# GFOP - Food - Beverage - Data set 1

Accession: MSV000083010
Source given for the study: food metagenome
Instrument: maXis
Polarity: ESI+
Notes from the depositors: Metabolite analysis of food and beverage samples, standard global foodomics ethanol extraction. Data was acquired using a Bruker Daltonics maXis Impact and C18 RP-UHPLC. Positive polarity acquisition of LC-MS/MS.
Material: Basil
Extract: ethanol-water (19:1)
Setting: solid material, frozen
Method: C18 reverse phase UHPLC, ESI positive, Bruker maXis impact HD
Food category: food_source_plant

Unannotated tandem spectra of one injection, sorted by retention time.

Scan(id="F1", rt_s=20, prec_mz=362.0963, mzs=[85.028,101.024,115.035,127.038,136.074,140.022,145.048,147.043,155.026,158.995,163.057,165.054,170.038,170.995,177.005,182.033,185.041,189.008,191.038,200.042,201.010,203.051,204.055,219.016,231.081,243.018,261.029,279.035], intensities=[4.5,2.6,1.8,11.0,5.7,2.2,5.5,2.1,3.1,4.2,2.0,5.0,1.6,3.7,3.6,3.3,23.9,2.6,5.1,1.9,3.0,100.0,2.1,4.7,4.8,2.6,4.6,3.0])

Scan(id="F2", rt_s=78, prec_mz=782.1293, mzs=[144.079,145.083,161.108,162.107,622.029,623.040], intensities=[100.0,12.0,26.6,2.3,25.7,2.3])

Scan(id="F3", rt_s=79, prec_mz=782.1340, mzs=[144.080,145.083,161.105,162.110,622.028,623.023], intensities=[100.0,9.5,15.7,3.5,27.7,3.3])

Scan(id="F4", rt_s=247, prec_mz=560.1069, mzs=[117.034,135.043,145.027,163.038,164.041,175.006,193.016,209.009,211.027,218.996,227.019,229.037,237.005,255.016,273.026,309.043,327.051,353.031,355.047,371.043,373.059,381.028,389.054,399.037,400.040,417.050,418.052,435.059], intensities=[2.8,11.2,13.6,100.0,7.7,5.5,5.5,2.3,4.6,7.3,2.1,2.3,10.2,9.6,6.4,2.1,2.7,2.6,2.8,11.9,3.2,2.0,9.2,16.6,3.2,22.5,4.8,5.6])

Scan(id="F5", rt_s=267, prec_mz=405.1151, mzs=[97.031,98.975,107.045,116.986,128.985,140.982,142.997,158.996,162.019,164.985,182.992,185.043,187.058,189.009,201.006,202.011,219.016,220.043,227.046,237.030,243.017,261.026,271.041,319.116,331.068,361.127,362.129,405.115], intensities=[4.9,10.5,5.4,4.4,6.8,4.4,5.6,5.4,4.6,4.4,5.5,5.1,5.2,4.1,23.7,4.7,24.3,7.0,4.5,11.9,4.6,3.8,20.8,16.7,4.8,34.8,7.4,100.0])

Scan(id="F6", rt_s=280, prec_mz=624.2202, mzs=[331.952,393.971,413.977,415.972,455.986,475.993,477.989,540.006,541.007,558.017,622.029], intensities=[1.2,2.3,1.7,1.8,2.0,2.5,3.4,11.1,1.6,4.4,100.0])

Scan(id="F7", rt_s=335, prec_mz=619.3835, mzs=[245.937,287.949,289.939,290.929,309.951,311.946,329.960,331.952,333.948,351.959,352.947,353.952,373.966,393.971,395.961,411.979,413.975,415.970,455.985,457.983,475.993,477.989,478.992,540.006,541.008,558.016,602.027,619.388], intensities=[2.9,3.0,4.0,3.8,3.1,2.9,3.8,8.6,5.8,8.8,3.2,4.1,3.1,19.9,2.9,3.1,13.5,13.4,13.3,5.6,19.2,37.6,4.9,100.0,7.9,33.6,2.8,3.6])

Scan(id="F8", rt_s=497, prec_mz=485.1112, mzs=[225.047,485.112], intensities=[4.7,100.0])

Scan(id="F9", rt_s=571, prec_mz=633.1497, mzs=[149.045,223.062,224.060,225.061,226.039,227.062,281.052,282.051,285.010,287.004,299.062,301.062,355.070,356.069,357.064,358.067,361.023,373.100,383.313,411.347,433.324,439.378,467.410,633.152], intensities=[1.0,2.6,1.6,3.3,1.5,1.0,1.3,1.4,1.3,2.0,3.4,1.4,2.1,1.7,5.1,2.2,1.1,1.5,1.7,3.3,2.1,2.2,1.3,100.0])

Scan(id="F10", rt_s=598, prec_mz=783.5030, mzs=[86.096,184.072,185.073,284.808,342.758,783.504], intensities=[2.9,100.0,3.4,4.1,2.8,21.9])

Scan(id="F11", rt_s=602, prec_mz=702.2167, mzs=[149.042,184.071,207.031,223.062,224.065,225.043,267.000,281.048,282.053,285.011,286.003,287.012,297.080,299.064,300.060,341.014,342.021,355.070,356.070,357.067,359.028,360.032,371.101,372.101,429.089,633.506], intensities=[7.5,7.5,8.5,33.2,16.5,14.5,16.8,21.3,9.5,23.5,9.0,9.0,23.8,36.2,12.0,15.2,11.0,100.0,34.2,23.9,30.3,10.7,34.6,14.8,18.1,14.2])

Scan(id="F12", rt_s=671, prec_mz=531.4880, mzs=[80.947,316.794,531.488], intensities=[5.1,5.5,100.0])

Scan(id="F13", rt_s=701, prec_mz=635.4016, mzs=[80.948,82.945,355.291,383.313,405.292,411.350,433.330,577.444,578.448,579.451], intensities=[28.4,11.2,8.3,9.3,3.7,5.1,4.6,100.0,32.3,13.9])

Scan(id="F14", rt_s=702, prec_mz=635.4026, mzs=[80.947,82.947,355.284,377.269,405.300,577.444,578.447,579.447], intensities=[18.5,6.7,8.9,10.9,4.7,100.0,37.5,13.0])

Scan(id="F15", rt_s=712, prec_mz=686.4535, mzs=[135.004,158.964,216.923,226.954,615.585,670.783,671.117,686.451], intensities=[4.3,3.2,3.7,7.2,4.4,5.5,6.3,100.0])

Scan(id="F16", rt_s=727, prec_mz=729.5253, mzs=[158.962,411.344,439.379,440.380,461.359,661.538,662.545,663.549,705.806], intensities=[3.0,2.5,10.1,3.5,9.5,100.0,40.4,9.6,3.0])

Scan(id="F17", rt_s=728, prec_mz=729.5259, mzs=[90.976,383.316,433.332,439.376,461.361,661.540,662.546,663.543,664.545,685.437,705.468,705.809,706.473], intensities=[3.5,2.7,3.3,14.3,13.1,100.0,50.9,8.7,2.7,4.4,3.7,2.7,3.5])

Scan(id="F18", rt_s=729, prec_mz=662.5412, mzs=[158.963,183.173,383.317,411.341,439.380,440.381,461.361,462.366,467.415,489.396,495.438,662.543], intensities=[6.5,5.7,19.8,7.6,47.8,13.0,21.5,11.2,12.7,6.5,12.8,100.0])

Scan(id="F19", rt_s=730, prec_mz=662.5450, mzs=[183.174,383.318,384.322,411.347,433.329,439.380,440.382,461.359,462.365,467.411,468.407,489.396,495.439,496.447,517.418,662.546], intensities=[9.8,21.9,7.6,13.7,6.3,30.7,17.6,16.4,10.6,6.7,7.1,6.8,8.9,7.9,7.4,100.0])

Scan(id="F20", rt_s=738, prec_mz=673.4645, mzs=[90.976,127.111,183.172,383.317,384.321,405.297,406.303,433.327,439.379,440.382,461.361,462.367,605.378,605.475,606.479,607.482,608.494], intensities=[3.3,1.6,3.2,11.2,3.3,8.5,1.6,1.1,7.0,2.5,5.4,1.3,1.2,100.0,41.6,6.6,1.2])

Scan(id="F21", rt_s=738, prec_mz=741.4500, mzs=[90.975,109.101,158.961,183.172,383.317,384.318,405.298,406.302,411.345,439.381,461.368,605.475,606.477,607.484], intensities=[2.1,1.9,3.6,1.8,11.3,2.7,8.1,4.0,1.8,6.7,3.7,100.0,40.1,8.8])

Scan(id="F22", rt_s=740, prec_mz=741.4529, mzs=[158.963,383.316,384.320,405.298,439.378,461.364,605.477,606.481,607.484], intensities=[3.9,5.1,3.1,12.5,5.7,2.7,100.0,46.1,9.7])
